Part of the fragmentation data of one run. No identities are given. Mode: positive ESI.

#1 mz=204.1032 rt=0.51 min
data = [(204.1023,100),(147.0443,97),(139.9824,17),(158.1200,13),(97.0285,12),(148.0496,11),(163.9426,11),(85.0294,11),(127.0404,10),(181.9538,9)]

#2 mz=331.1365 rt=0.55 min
data = [(331.1359,100),(169.0499,21),(171.0635,13),(152.0342,10),(151.0411,6),(168.0296,5),(185.0446,5),(86.0975,4),(308.9055,4),(265.0649,3)]

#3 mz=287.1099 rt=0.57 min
data = [(287.1096,100),(127.0390,99),(90.9768,8),(85.0294,8),(237.9115,7),(84.9606,4),(220.9372,2),(97.0295,2),(123.0452,2)]

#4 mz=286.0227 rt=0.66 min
data = [(263.0073,100),(244.9968,73),(219.0178,44),(173.0123,32),(201.0070,25),(186.9914,22),(155.0018,18),(205.0020,14),(264.0107,12),(237.0280,11)]

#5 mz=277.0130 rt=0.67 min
data = [(186.9914,100),(158.9966,99),(230.9814,97),(205.0021,63),(248.9917,38),(233.0275,34),(81.0337,34),(140.9859,32),(177.0097,27),(212.9708,21)]

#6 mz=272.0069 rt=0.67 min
data = [(186.9912,100),(232.9283,88),(205.0021,66),(263.0076,65),(112.0393,61),(158.9969,60),(250.9385,58),(230.9848,51),(173.0125,50),(244.9982,41)]

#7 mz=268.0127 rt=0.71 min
data = [(205.1054,100),(204.1020,93),(147.0441,75),(148.0474,52),(263.0071,24),(206.1111,19),(244.9968,18),(173.0122,16),(219.0176,14),(130.9820,12)]

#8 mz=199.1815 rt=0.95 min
data = [(128.9508,100),(146.9614,83),(158.9613,42),(135.9455,39),(153.9561,32),(176.9831,29),(88.9684,24),(199.1806,23),(125.0025,23),(155.9750,20)]

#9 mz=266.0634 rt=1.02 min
data = [(204.1020,100),(147.0441,57),(266.0634,18),(205.1057,17),(177.0573,9),(148.0492,6),(220.9084,5),(84.9603,3),(244.8875,2),(178.0600,2)]

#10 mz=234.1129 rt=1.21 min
data = [(177.0549,100),(234.1160,96),(84.9599,35),(210.9508,33),(179.1091,27),(88.0224,20),(228.9635,8),(147.0453,7),(145.0304,5),(109.0659,5)]

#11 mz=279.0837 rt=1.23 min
data = [(200.9184,100),(228.9132,91),(256.9077,86),(149.0252,78),(84.9607,67),(101.0610,62),(218.9323,60),(237.9100,23),(274.9219,21),(246.9271,20)]

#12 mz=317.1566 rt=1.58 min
data = [(317.1565,100),(267.8865,6),(261.1335,4),(295.1179,4),(301.2094,3),(167.1070,3),(199.0407,3),(84.0384,3)]

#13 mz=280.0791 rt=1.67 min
data = [(188.0320,100),(228.9171,82),(248.0565,80),(84.9606,77),(200.9218,73),(85.0293,70),(193.0498,62),(149.0251,60),(83.0114,59),(218.9311,35)]

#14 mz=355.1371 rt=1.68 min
data = [(355.1366,100),(121.0284,19),(327.0802,10),(117.0922,9),(219.0222,7),(90.9776,6),(309.0672,5),(85.0293,3),(192.0737,3),(193.1456,3)]

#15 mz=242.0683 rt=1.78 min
data = [(224.0556,100),(196.0605,44),(197.0123,37),(209.0320,35),(166.0502,18),(215.0232,14),(225.0585,13),(194.0114,9),(102.0914,8),(181.0396,7)]

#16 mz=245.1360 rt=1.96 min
data = [(245.1358,100),(86.0965,11),(124.0869,3),(178.0519,1)]

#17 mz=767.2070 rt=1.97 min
data = [(410.1060,100),(380.0955,93),(185.0421,91),(396.0910,69),(231.0477,47),(381.0988,26),(166.0500,22),(411.1094,20),(294.0282,18),(203.0523,16)]

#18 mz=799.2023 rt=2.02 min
data = [(426.1008,100),(185.0421,81),(231.0476,47),(427.1040,20),(203.0526,17),(396.0907,15),(191.0552,13),(186.0456,6),(495.0829,5),(232.0508,4)]

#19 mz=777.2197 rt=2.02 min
data = [(194.0448,100),(224.0555,94),(166.0499,86),(196.0605,59),(212.0554,39),(242.0659,22),(225.0591,12),(181.0369,12),(195.0484,11),(167.0533,8)]

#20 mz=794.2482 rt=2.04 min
data = [(224.0555,100),(196.0605,66),(242.0659,59),(194.0450,21),(166.0524,19),(212.0552,15),(225.0596,14),(181.0371,12),(197.0665,7),(243.0727,7)]

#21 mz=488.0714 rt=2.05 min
data = [(300.0384,100),(284.0437,97),(342.0500,76),(324.0391,69),(302.0543,58),(340.0341,39),(282.0283,22),(84.9598,20),(322.0232,20),(358.0452,20)]

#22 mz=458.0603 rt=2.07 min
data = [(254.0334,100),(294.0277,88),(272.0439,77),(312.0379,71),(270.0284,63),(140.0696,24),(252.0225,24),(98.9764,22),(84.9606,22),(226.0416,21)]

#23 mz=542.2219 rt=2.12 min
data = [(211.0965,100),(167.0705,38),(181.0863,33),(135.0440,24),(149.0618,12),(212.1033,11),(161.0619,7),(193.0874,3),(168.0755,3),(365.9825,2)]

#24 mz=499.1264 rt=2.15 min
data = [(330.1095,100),(315.0858,55),(167.0704,54),(217.0859,32),(331.1134,31),(383.1489,28),(351.1220,20),(316.0893,14),(205.0892,12),(343.1245,12)]

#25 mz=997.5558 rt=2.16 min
data = [(493.2810,100),(494.2842,35),(265.0859,14),(155.1180,9),(505.2804,9),(229.2026,6),(464.2538,5),(98.0965,5),(251.0703,5),(506.2841,4)]

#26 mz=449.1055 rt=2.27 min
data = [(449.1052,100),(192.0394,29),(209.0811,20),(167.0703,11),(205.0861,10),(119.0492,9),(279.0470,8),(151.0754,8),(179.0703,7),(177.0548,7)]

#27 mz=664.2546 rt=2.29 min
data = [(664.2578,100),(140.0702,18),(454.1773,16),(395.1369,15),(505.2862,9),(276.1251,8),(232.0731,7),(201.0375,6),(215.0705,5),(503.1236,4)]

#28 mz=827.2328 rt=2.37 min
data = [(409.0980,100),(379.0874,39),(185.0421,35),(410.1029,32),(231.0475,31),(246.0371,27),(440.1164,27),(169.0471,26),(157.0473,18),(113.0209,18)]

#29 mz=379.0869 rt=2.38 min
data = [(169.0472,100),(97.0261,65),(141.0523,59),(113.0210,57),(95.0104,53),(157.0473,51),(96.0183,46),(127.0366,45),(125.0210,36),(83.0105,22)]

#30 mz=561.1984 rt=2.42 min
data = [(561.1953,100),(232.0707,30),(185.0425,13),(201.0399,7),(351.1133,6),(113.0225,6),(335.1165,5),(203.0555,5),(95.0114,5),(233.0776,5)]

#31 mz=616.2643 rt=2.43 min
data = [(209.0812,100),(149.0598,43),(181.0861,37),(177.0550,28),(193.0864,16),(121.0649,14),(210.0877,11),(153.0934,9),(93.0345,9),(106.0425,8)]

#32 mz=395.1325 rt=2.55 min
data = [(147.0806,100),(127.0391,17),(148.0840,16),(85.0294,9),(105.0193,8),(109.0294,6),(185.0434,4),(145.0511,3),(81.0341,3),(233.1173,3)]

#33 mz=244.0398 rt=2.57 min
data = [(198.0074,100),(179.9971,30),(197.0155,16),(216.0219,15),(199.0141,10),(220.9953,6),(215.0255,5),(86.0971,5),(121.1024,4),(240.9117,4)]

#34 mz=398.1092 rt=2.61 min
data = [(177.0549,100),(195.0654,51),(145.0287,14),(178.0584,12),(196.0718,8),(101.0608,3),(129.0556,3),(85.1019,3),(111.0452,3),(237.1126,3)]

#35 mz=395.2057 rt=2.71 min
data = [(395.2050,100),(233.1191,21),(120.0822,15),(185.0448,4),(343.1960,4),(185.1001,4),(162.0857,4),(265.8368,4),(351.9619,4),(367.9847,4)]

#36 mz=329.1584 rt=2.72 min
data = [(329.1579,100),(302.1023,38),(183.0655,29),(255.1239,22),(137.0591,18),(123.0426,11),(165.1143,11),(90.9773,10),(124.0881,10),(197.0802,9)]

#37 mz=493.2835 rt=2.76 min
data = [(493.2807,100),(209.0810,38),(265.0860,36),(155.1182,24),(177.0549,19),(149.0616,15),(251.0704,15),(181.0885,13),(464.2561,12),(229.2062,9)]

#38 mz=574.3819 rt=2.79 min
data = [(117.0911,100),(367.2694,64),(175.1331,40),(140.0685,30),(215.0840,17),(368.2770,9),(233.1780,8),(447.3488,6),(251.1875,5),(144.9041,5)]

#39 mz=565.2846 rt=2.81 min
data = [(403.2304,100),(331.2086,47),(565.2836,25),(404.2340,21),(332.2125,9)]

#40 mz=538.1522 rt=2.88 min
data = [(181.0496,100),(194.0448,17),(166.0499,13),(182.0532,10),(151.0390,7),(199.0595,7),(325.0912,7),(138.0551,6),(140.0486,4),(81.0344,4)]

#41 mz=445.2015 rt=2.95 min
data = [(445.2049,100),(401.2227,29),(402.2251,12),(121.1019,9),(127.0400,8),(103.0398,7),(240.8167,7),(283.2425,6),(85.0291,6),(80.9488,6)]

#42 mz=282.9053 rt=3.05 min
data = [(147.0440,100),(121.0298,37),(197.0145,34),(121.0661,26),(143.0951,18),(81.0703,17),(123.1179,13),(202.1097,12),(223.1147,11),(224.1172,9)]

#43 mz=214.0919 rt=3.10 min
data = [(158.9967,100),(177.0072,73),(98.9754,72),(157.0263,64),(116.9860,56),(149.9408,33),(134.9967,28),(88.0765,24),(84.9606,22),(176.9406,20)]

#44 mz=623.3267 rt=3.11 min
data = [(461.2728,100),(623.3251,52),(389.2518,42),(462.2792,22),(390.2611,14),(551.3098,5),(193.0869,3),(569.2858,3),(505.4900,3),(362.3205,3)]

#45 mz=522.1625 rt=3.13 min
data = [(135.0441,100),(166.0501,43),(153.0567,12),(97.0295,9),(279.0915,9),(136.0495,7),(297.1018,7),(194.0480,7),(109.0296,6),(127.0408,6)]

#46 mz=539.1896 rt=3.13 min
data = [(135.0442,100),(166.0501,45),(153.0558,14),(279.0889,11),(297.0999,9),(97.0293,8),(121.0295,7),(127.0396,7),(194.0472,6),(208.0629,6)]

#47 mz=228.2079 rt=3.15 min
data = [(163.9404,100),(181.9534,74),(170.0836,69),(228.2117,44),(123.9466,25),(163.9673,24),(84.9604,23),(128.9520,21),(88.9532,18),(146.9629,17)]

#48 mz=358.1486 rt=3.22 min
data = [(311.1460,100),(255.0840,48),(358.1474,23),(211.0613,17),(312.1547,15),(206.9321,12),(224.9420,6),(155.0333,6),(313.1296,5),(252.8205,3)]

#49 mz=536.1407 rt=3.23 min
data = [(166.0499,100),(151.0389,16),(194.0474,14),(149.0252,13),(167.0560,11),(138.0561,4),(95.0500,4),(89.0602,3),(299.0635,3),(109.0292,3)]

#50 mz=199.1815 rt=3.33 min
data = [(128.9508,100),(146.9614,76),(199.1805,36),(135.9455,35),(158.9615,32),(125.0025,32),(100.0757,31),(153.9559,27),(88.9685,25),(131.9746,24)]

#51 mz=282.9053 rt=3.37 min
data = [(197.0154,100),(81.0707,96),(202.1099,35),(84.9604,32),(123.1179,31),(220.9102,25),(177.1650,25),(95.0860,24),(89.0605,23),(239.1525,21)]

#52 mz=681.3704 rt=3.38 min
data = [(519.3135,100),(681.3668,83),(447.2926,64),(609.3563,36),(520.3256,25),(610.3649,12),(448.3041,7),(653.5725,7),(165.9429,6)]

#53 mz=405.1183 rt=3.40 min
data = [(331.0809,100),(405.1176,56),(332.0846,27),(315.0546,19),(316.0596,5),(141.8858,4),(270.0547,3),(177.1652,3),(165.9447,3),(108.8430,3)]

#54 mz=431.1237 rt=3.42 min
data = [(219.0179,100),(237.0280,62),(363.1338,47),(98.9754,42),(345.1227,42),(201.0074,39),(116.9859,36),(161.0123,33),(158.9970,27),(152.9866,26)]

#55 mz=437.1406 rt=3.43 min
data = [(104.9924,100),(189.0894,37),(231.0977,17),(130.0880,17),(203.1049,15),(149.0251,5),(147.0041,4),(190.0922,3),(420.0169,3),(139.0104,3)]

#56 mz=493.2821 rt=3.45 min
data = [(493.2816,100),(265.0900,25),(155.1201,21),(229.2045,10),(251.0735,7),(89.0603,7),(140.0695,6),(109.0297,6),(250.8952,5),(90.9775,5)]

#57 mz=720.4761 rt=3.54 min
data = [(117.0911,100),(175.1331,50),(233.1758,19),(115.0768,11),(118.0956,8),(140.0696,8),(447.3504,7),(541.4044,4),(176.1386,4),(101.0971,4)]

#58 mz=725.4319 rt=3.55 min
data = [(725.4307,100),(196.7915,3),(265.3058,2),(293.6783,2)]

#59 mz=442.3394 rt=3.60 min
data = [(161.1328,100),(117.0925,41),(232.9326,39),(250.9423,11),(175.1352,9),(232.9111,9),(89.0610,8),(204.9359,7),(233.1772,6),(161.0620,5)]

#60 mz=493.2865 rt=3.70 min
data = [(493.2820,100),(184.1699,96),(265.0903,36),(155.1196,13),(98.0972,11),(90.9775,10),(464.2614,10),(84.0814,9),(251.0729,7),(288.9256,7)]

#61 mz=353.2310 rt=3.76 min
data = [(353.2305,100),(147.0444,17),(230.1401,15),(321.0767,9),(308.9048,7),(231.1462,2),(148.0885,2),(275.0714,2),(277.0877,1),(322.0835,1)]

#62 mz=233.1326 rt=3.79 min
data = [(91.0556,100),(105.0715,52),(117.0718,39),(191.0892,33),(218.1135,33),(205.1050,30),(155.0882,19),(210.9544,14),(204.0970,13),(84.9611,12)]

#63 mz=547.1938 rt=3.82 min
data = [(147.0442,100),(383.1495,39),(119.0506,14),(167.0729,10),(384.1585,8),(148.0495,8),(368.1309,7),(107.0504,4),(291.1045,4),(231.1047,4)]

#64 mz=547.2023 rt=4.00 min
data = [(147.0443,100),(383.1506,14),(148.0482,10),(119.0493,10),(351.1299,7),(91.0550,2),(323.1322,2)]

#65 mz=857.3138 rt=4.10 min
data = [(147.0442,100),(283.0189,17),(148.0475,10),(323.0923,9),(271.0962,9),(119.0507,6),(130.0512,5),(147.0776,4),(277.0891,3),(211.0788,3)]

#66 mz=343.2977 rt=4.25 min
data = [(240.2325,100),(313.1066,41),(241.2363,18),(295.1013,8),(89.0604,4),(314.1175,4),(240.2105,4),(285.1161,4),(131.0511,3),(191.0722,3)]

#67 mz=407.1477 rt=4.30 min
data = [(215.0681,100),(184.0496,51),(185.0573,25),(216.0716,15),(80.9488,4),(90.9776,3)]

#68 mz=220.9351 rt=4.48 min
data = [(90.9767,100),(178.1228,40),(119.0492,39),(163.0413,26),(163.0776,15),(91.0552,14),(135.0455,11),(84.9606,5),(111.9694,5),(117.0711,4)]

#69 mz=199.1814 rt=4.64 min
data = [(128.9508,100),(146.9614,81),(100.0757,63),(199.1806,62),(158.9614,41),(135.9454,40),(131.9759,37),(153.9562,28),(88.9685,26),(125.9624,20)]

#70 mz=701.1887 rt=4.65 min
data = [(147.0442,100),(371.1129,26),(331.0814,18),(181.0498,14),(148.0494,11),(119.0493,9),(372.1177,6),(332.0905,4),(327.0893,2)]

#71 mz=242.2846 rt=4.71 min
data = [(242.2843,100),(130.1592,10)]

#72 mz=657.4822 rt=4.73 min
data = [(117.0910,100),(175.1332,29),(133.0871,12),(115.0764,8),(447.3527,7),(89.0607,7),(99.0811,6),(233.1769,6),(118.0954,6),(188.1060,5)]

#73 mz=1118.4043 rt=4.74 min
data = [(147.0441,100),(245.0808,70),(119.0495,14),(399.1439,13),(167.0708,9),(367.1180,9),(563.1913,8),(246.0851,8),(148.0476,7),(417.1553,7)]

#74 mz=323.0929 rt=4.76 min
data = [(323.0914,100),(277.0856,49),(247.0758,37),(265.0856,26),(264.0783,21),(235.0760,21),(263.0735,17),(219.0840,16),(248.0835,14),(147.0459,13)]

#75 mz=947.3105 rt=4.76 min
data = [(161.0599,100),(147.0443,46),(133.0650,42),(783.2604,41),(105.0699,35),(193.0891,26),(784.2798,21),(207.0683,17),(205.0491,8),(179.0718,8)]

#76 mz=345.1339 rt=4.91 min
data = [(313.1064,100),(314.1114,33),(345.1334,19),(131.0493,18),(191.0733,15),(285.1120,14),(295.0966,11),(253.0856,10),(80.9480,10),(225.0948,8)]

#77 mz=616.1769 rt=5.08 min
data = [(616.1769,100),(557.1635,54),(558.1667,25),(498.1493,11),(499.1536,6),(89.0599,5),(559.1765,3),(124.0819,2),(133.0871,1),(102.0683,1)]

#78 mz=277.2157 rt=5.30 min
data = [(235.1695,100),(93.0699,77),(81.0700,59),(107.0856,55),(105.0700,44),(95.0856,44),(79.0546,43),(149.0233,43),(121.1012,40),(135.1167,37)]

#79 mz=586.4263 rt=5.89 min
data = [(177.0548,100),(145.0286,21),(178.0583,13),(89.0606,3),(133.0877,3),(277.2204,2),(447.3561,2),(95.0866,2),(117.0923,2),(103.0401,2)]

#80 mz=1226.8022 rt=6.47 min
data = [(259.1693,100),(260.1728,16),(203.1067,12),(219.1744,6),(259.1439,5),(259.1314,3),(219.1051,3)]

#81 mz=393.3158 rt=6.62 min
data = [(393.3156,100),(268.1819,56),(269.1864,18),(83.0865,9),(227.2050,8),(195.1251,6),(95.0863,4),(109.1019,4),(89.0607,3),(267.1774,3)]

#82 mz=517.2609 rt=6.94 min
data = [(517.2598,100),(488.2196,11),(489.2350,4),(502.2419,2),(473.2001,1),(461.2797,1),(212.2061,1)]

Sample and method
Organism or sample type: Zea mays
Acquired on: Q-Exactive
Preparation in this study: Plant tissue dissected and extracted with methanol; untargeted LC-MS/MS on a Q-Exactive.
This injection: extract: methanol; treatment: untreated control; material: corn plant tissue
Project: Corn-Bacillus Interaction V
Keywords: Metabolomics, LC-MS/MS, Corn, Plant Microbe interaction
